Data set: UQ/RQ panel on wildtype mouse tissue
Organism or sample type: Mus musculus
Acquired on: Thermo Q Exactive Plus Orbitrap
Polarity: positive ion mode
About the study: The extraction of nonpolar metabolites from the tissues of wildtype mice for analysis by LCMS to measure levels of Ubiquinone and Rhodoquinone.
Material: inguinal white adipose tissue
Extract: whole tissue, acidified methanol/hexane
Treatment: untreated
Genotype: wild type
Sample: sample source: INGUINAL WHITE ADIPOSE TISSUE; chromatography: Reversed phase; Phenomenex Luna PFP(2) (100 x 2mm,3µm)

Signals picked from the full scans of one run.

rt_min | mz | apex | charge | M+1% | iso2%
6.10 | 892.8 | 4.7e4 | - | - | -
6.10 | 743.5 | 1.4e4 | - | - | -
6.11 | 757.6 | 2.4e4 | - | - | -
6.11 | 834.7 | 1.5e4 | - | - | -
6.11 | 996.8 | 1.5e4 | - | - | -
6.11 | 662.4 | 1.4e4 | - | - | -
6.11 | 782.6 | 1.3e4 | - | - | -
6.11 | 808.6 | 9.1e3 | - | - | -
6.12 | 657.5 | 3.6e4 | - | - | -
6.12 | 623.5 | 3.0e4 | 1 | 43 | -
6.12 | 817.6 | 1.7e4 | - | - | -
6.12 | 771.6 | 1.6e4 | - | - | -
6.12 | 980.8 | 1.4e4 | - | - | -
6.12 | 724.5 | 8.9e3 | - | - | -
6.13 | 626.6 | 1.5e4 | - | - | -
6.13 | 830.6 | 1.5e4 | - | - | -
6.13 | 667.6 | 1.1e4 | - | - | -
6.14 | 675.5 | 2.0e4 | - | - | -
6.14 | 696.6 | 1.3e4 | - | - | -
6.14 | 605.5 | 1.1e4 | - | - | -
6.15 | 904.8 | 2.9e4 | - | - | -
6.15 | 654.6 | 2.1e4 | - | - | -
6.15 | 610.2 | 1.5e4 | - | - | -
6.15 | 636.4 | 1.0e4 | - | - | -
6.16 | 638.6 | 2.8e4 | - | - | -
6.16 | 832.7 | 2.1e4 | 1 | 51 | -
6.16 | 609.6 | 1.1e4 | - | - | -
6.16 | 806.6 | 9.6e3 | - | - | -
6.17 | 827.6 | 3.2e4 | 1 | 59 | -
6.17 | 623.5 | 2.9e4 | 1 | 49 | -
6.17 | 757.6 | 2.5e4 | 1 | 58 | -
6.17 | 636.6 | 2.2e4 | 1 | 50 | -
6.17 | 817.6 | 2.1e4 | - | - | -
6.17 | 653.5 | 2.0e4 | - | - | -
6.17 | 798.7 | 1.3e4 | - | - | -
6.17 | 772.6 | 1.1e4 | - | - | -
6.17 | 848.7 | 9.8e3 | - | - | -
6.18 | 857.7 | 3.6e4 | - | - | -
6.18 | 613.6 | 2.2e4 | - | - | -
6.18 | 608.6 | 1.4e4 | - | - | -
